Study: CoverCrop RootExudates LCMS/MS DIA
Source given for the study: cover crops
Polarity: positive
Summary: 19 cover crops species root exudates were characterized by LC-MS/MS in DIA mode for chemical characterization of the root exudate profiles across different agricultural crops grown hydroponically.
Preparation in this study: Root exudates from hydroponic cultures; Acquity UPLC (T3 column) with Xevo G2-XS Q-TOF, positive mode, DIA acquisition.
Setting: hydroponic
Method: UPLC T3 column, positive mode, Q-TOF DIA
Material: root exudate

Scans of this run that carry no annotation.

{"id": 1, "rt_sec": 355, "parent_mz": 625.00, "masses": [112.1125,146.0605,240.1753,244.2065,252.1750,256.2065,389.1938,413.1230,414.1654,464.2589], "heights": [83,42,100,68,43,43,91,43,48,42]}

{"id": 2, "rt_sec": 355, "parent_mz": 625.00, "masses": [105.0342,112.1126,203.0820,240.1749,244.2062,252.1747,256.2062,389.1936,413.1216,464.2581], "heights": [36,72,37,83,59,39,44,100,37,39]}

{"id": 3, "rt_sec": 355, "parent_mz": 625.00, "masses": [112.1126,135.0814,149.0237,203.0822,240.1753,244.2063,252.1752,256.2065,265.1408,389.1936], "heights": [64,28,30,30,70,58,33,39,24,100]}

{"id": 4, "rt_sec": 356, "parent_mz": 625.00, "masses": [112.1124,135.0814,149.0237,240.1755,244.2065,252.1754,256.2059,389.1940,403.1003,557.1629], "heights": [67,27,33,77,62,37,41,100,25,36]}

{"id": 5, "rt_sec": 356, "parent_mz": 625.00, "masses": [112.1123,123.0811,135.0811,149.0238,240.1753,244.2065,252.1753,256.2065,389.1940,557.1642], "heights": [95,36,38,41,96,85,58,59,100,87]}

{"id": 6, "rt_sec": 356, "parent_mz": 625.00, "masses": [112.1124,135.0812,240.1755,244.2066,252.1749,256.2065,321.1688,389.1941,389.2525,557.1642], "heights": [73,29,78,63,41,48,31,41,27,100]}

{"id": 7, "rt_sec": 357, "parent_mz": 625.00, "masses": [112.1123,240.1751,244.2066,252.1746,254.1908,256.2065,321.1682,474.2677,557.1639,558.1668], "heights": [52,55,49,33,28,35,25,27,100,25]}

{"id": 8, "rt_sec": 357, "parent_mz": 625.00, "masses": [112.1121,240.1756,244.2066,252.1751,254.1911,256.2061,474.2682,503.2262,557.1636,558.1671], "heights": [41,45,43,27,31,31,25,54,100,26]}

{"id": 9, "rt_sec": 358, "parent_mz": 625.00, "masses": [112.1125,240.1754,244.2063,252.1755,254.1908,256.2068,389.2512,503.2260,504.2291,557.1638], "heights": [29,32,31,17,24,22,21,100,27,62]}

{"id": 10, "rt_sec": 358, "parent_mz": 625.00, "masses": [112.1125,240.1751,244.2061,252.1754,254.1906,256.2060,389.2512,503.2253,504.2291,557.1636], "heights": [16,19,15,9,16,12,14,100,27,22]}

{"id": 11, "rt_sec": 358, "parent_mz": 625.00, "masses": [112.1126,240.1756,244.2062,254.1912,256.2061,389.2515,503.2259,504.2293,519.2010,525.3579], "heights": [11,13,11,10,8,9,100,25,8,8]}

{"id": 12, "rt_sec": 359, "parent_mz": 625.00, "masses": [112.1126,240.1752,244.2064,389.2513,421.3474,503.2256,504.2294,519.2007,525.3574,543.3679], "heights": [8,9,8,8,7,100,25,8,12,9]}
